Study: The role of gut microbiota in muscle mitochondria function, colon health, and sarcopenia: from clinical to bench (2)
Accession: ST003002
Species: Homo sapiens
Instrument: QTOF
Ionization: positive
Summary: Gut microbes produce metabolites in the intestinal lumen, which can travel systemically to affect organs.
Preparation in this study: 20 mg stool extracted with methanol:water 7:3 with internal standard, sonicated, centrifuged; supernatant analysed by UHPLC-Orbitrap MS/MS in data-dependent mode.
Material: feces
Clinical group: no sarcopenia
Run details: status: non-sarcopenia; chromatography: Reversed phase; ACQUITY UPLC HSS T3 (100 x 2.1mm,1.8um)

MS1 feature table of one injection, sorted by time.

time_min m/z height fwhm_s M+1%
3.58 241.105 6.5e2 13 -
3.59 109.101 3.7e2 5 -
3.59 139.075 3.4e2 10 -
3.60 319.130 7.0e2 3 -
3.60 327.132 6.0e2 3 -
3.60 160.076 4.2e2 2 -
3.61 279.120 8.5e2 37 -
3.61 285.130 3.5e2 17 -
3.61 233.128 3.3e2 2 -
3.61 136.922 2.9e2 4 -
3.61 453.343 7.1e2 2 -
3.62 438.237 9.0e2 3 -
3.62 95.049 5.9e2 55 -
3.62 122.072 5.1e2 45 -
3.62 475.324 4.1e2 2 -
3.62 71.953 2.8e2 6 -
3.62 191.022 2.7e2 6 -
3.63 265.142 4.8e2 39 -
3.64 345.181 7.8e2 3 -
3.64 500.274 5.8e2 3 -
3.64 81.033 5.0e2 42 -
3.64 130.159 3.3e2 16 -
3.65 151.075 4.4e2 44 -
3.66 225.111 1.1e3 23 -
3.66 209.080 5.4e2 4 -
3.66 137.060 4.2e2 7 -
3.66 255.121 3.2e2 12 -
3.66 111.080 3.0e2 13 -
3.67 323.158 8.7e2 3 -
3.67 345.142 8.6e2 3 -
3.67 353.100 7.7e2 3 -
3.67 355.114 5.4e2 3 -
3.67 182.082 4.8e2 3 -
3.67 369.073 4.6e2 3 -
3.67 348.164 4.1e2 2 -
3.67 107.049 3.1e2 9 -
3.68 348.144 8.4e2 4 -
3.68 79.055 5.8e2 51 -
3.68 71.050 3.8e2 35 -
3.68 68.995 2.8e2 4 -
3.69 281.136 9.6e2 50 -
3.69 207.100 7.6e2 39 -
3.69 93.070 4.8e2 45 -
3.71 137.096 2.9e2 8 -
3.72 130.065 6.7e2 3 -
3.72 215.127 3.4e2 6 -
3.73 111.044 4.4e2 23 -
3.73 68.994 3.1e2 3 -
3.74 193.122 3.5e2 16 -
3.74 339.177 2.5e2 5 -
3.75 225.148 9.0e2 31 -
3.75 141.091 4.3e2 55 -
3.75 133.102 4.2e2 8 -
3.75 177.948 3.3e2 20 -
3.75 347.203 3.1e2 3 -
3.78 251.175 8.1e2 4 -
3.78 283.152 5.6e2 35 -
3.78 207.138 2.5e2 4 -
3.79 109.065 6.2e2 40 -
3.79 309.131 3.1e2 5 -
3.80 67.054 3.6e2 14 -
3.81 109.101 5.8e2 17 -
3.81 139.075 3.2e2 18 -
3.81 169.085 3.2e2 6 -
3.81 329.150 4.2e2 2 -
3.81 159.992 4.2e2 5 -
3.81 289.119 3.6e2 2 -
3.81 146.063 2.6e2 3 -
3.82 657.365 6.3e2 2 -
3.83 121.102 3.1e2 3 -
3.83 70.981 2.5e2 4 -
3.84 225.076 5.2e2 2 -
3.84 262.981 4.5e2 48 -
3.84 194.115 3.7e2 7 -
3.85 169.122 4.2e2 21 -
3.85 338.967 4.1e2 27 -
3.85 199.094 3.8e2 5 -
3.86 172.134 6.2e2 13 -
3.86 255.120 3.5e2 4 -
3.88 291.125 1.1e3 3 -
3.88 123.081 4.8e2 52 -
3.88 107.967 4.1e2 24 -
3.88 72.081 3.3e2 2 -
3.88 323.146 3.2e2 9 -
3.90 235.107 6.6e2 2 -
3.90 259.940 3.2e2 8 -
3.90 99.044 8.2e2 54 -
3.90 323.184 4.4e2 56 -
3.91 421.174 5.0e2 2 -
3.91 701.390 4.6e2 2 -
3.91 399.191 4.5e2 3 -
3.91 423.189 3.5e2 2 -
3.91 285.130 3.0e2 3 -
3.92 221.116 9.8e2 33 -
3.92 179.107 6.5e2 43 -
3.92 281.174 6.1e2 42 -
3.92 77.039 2.8e2 3 -
3.93 205.101 9.0e2 2 -
3.93 295.152 8.8e2 37 -
3.93 309.180 7.5e2 4 -
3.93 335.161 7.5e2 2 -
3.93 246.043 5.8e2 2 -
3.93 263.126 5.8e2 34 -
3.93 100.076 5.6e2 56 -
3.93 337.162 5.4e2 25 -
3.93 287.020 4.7e2 3 -
3.93 317.152 4.7e2 2 -
3.93 255.121 4.5e2 7 -
3.93 277.141 2.6e2 3 -
3.94 237.110 1.1e3 19 -
3.94 197.117 9.8e2 29 -
3.94 125.096 7.7e2 14 -
3.94 223.094 7.7e2 24 -
3.94 269.137 5.4e2 3 -
3.94 205.122 5.0e2 45 -
3.94 97.065 5.0e2 41 -
3.94 297.131 4.9e2 39 -
3.94 151.112 4.7e2 31 -
3.94 91.055 4.7e2 46 -
3.94 339.178 4.2e2 37 -
3.94 267.158 4.1e2 49 -
3.94 299.147 4.0e2 3 -
3.94 130.159 3.8e2 12 -
3.94 309.131 3.5e2 4 -
3.94 111.044 3.4e2 6 -
3.94 67.055 3.0e2 8 -
3.95 211.034 8.5e2 3 -
3.95 265.038 7.5e2 3 -
3.95 155.107 7.5e2 21 -
3.95 199.133 6.2e2 21 -
3.95 183.138 6.1e2 23 -
3.95 107.086 4.9e2 37 -
3.95 331.115 4.9e2 4 -
3.95 113.097 4.6e2 10 -
3.95 326.160 4.5e2 2 -
3.95 193.122 4.0e2 20 -
3.95 223.132 1.1e3 45 -
3.95 81.070 8.4e2 33 -
3.95 95.086 7.0e2 23 -
3.95 311.146 5.1e2 17 -
3.95 85.065 5.0e2 49 -
3.95 155.070 4.4e2 6 -
3.96 257.174 4.3e2 7 -
3.96 137.060 4.2e2 12 -
3.96 169.123 3.0e2 5 -
3.97 113.060 8.2e2 32 -
3.97 230.073 6.2e2 2 -
3.97 121.101 3.9e2 9 -
3.97 175.028 3.5e2 6 -
3.98 310.201 4.1e2 2 -
3.99 740.461 9.7e2 2 -
3.99 451.161 4.3e2 3 -
3.99 137.097 3.2e2 8 -
3.99 207.138 3.0e2 6 -
3.99 262.981 2.8e2 4 -
4.00 367.115 8.8e2 3 -
4.00 196.032 4.2e2 2 -
4.00 237.060 4.0e2 2 -
4.00 163.112 3.6e2 24 -
4.00 258.170 3.3e2 6 -
4.00 111.080 3.1e2 6 -
4.00 172.977 2.9e2 5 -
4.00 74.932 2.3e2 3 -
4.01 494.237 1.0e3 3 -
4.01 278.035 4.6e2 2 -
4.01 302.138 4.6e2 3 -
4.02 253.105 3.2e2 3 -
4.03 273.167 1.1e3 5 -
4.03 271.153 3.3e2 11 -
4.03 288.180 3.0e2 3 -
4.03 309.130 2.9e2 7 -
4.04 297.168 6.1e2 36 -
4.04 159.992 2.8e2 8 -
4.04 323.146 2.7e2 4 -
4.05 508.217 4.6e2 3 -
4.05 383.109 3.3e2 2 -
4.06 176.070 7.5e2 5 -
4.06 208.061 4.4e2 4 -
4.07 244.028 8.6e2 4 -
4.07 349.118 6.9e2 3 -
4.07 333.123 5.6e2 2 -
4.07 285.054 5.4e2 3 -
4.07 784.487 5.0e2 2 -
4.07 160.076 4.2e2 2 -
4.07 134.060 4.2e2 3 -
4.07 250.045 3.9e2 3 -
4.07 351.134 3.4e2 2 -
4.07 77.039 3.3e2 5 -
4.07 367.186 2.9e2 2 -
4.08 206.081 1.0e3 3 -
4.08 291.112 6.5e2 2 -
4.08 275.118 4.6e2 3 -
4.08 449.100 4.0e2 2 -
4.08 162.055 3.3e2 3 -
4.09 118.066 4.3e2 3 -
4.09 307.108 2.4e2 2 -
4.10 164.070 1.0e3 5 -
4.11 114.037 4.7e2 2 -
4.11 246.065 4.2e2 2 -
4.12 109.101 7.9e2 3 -
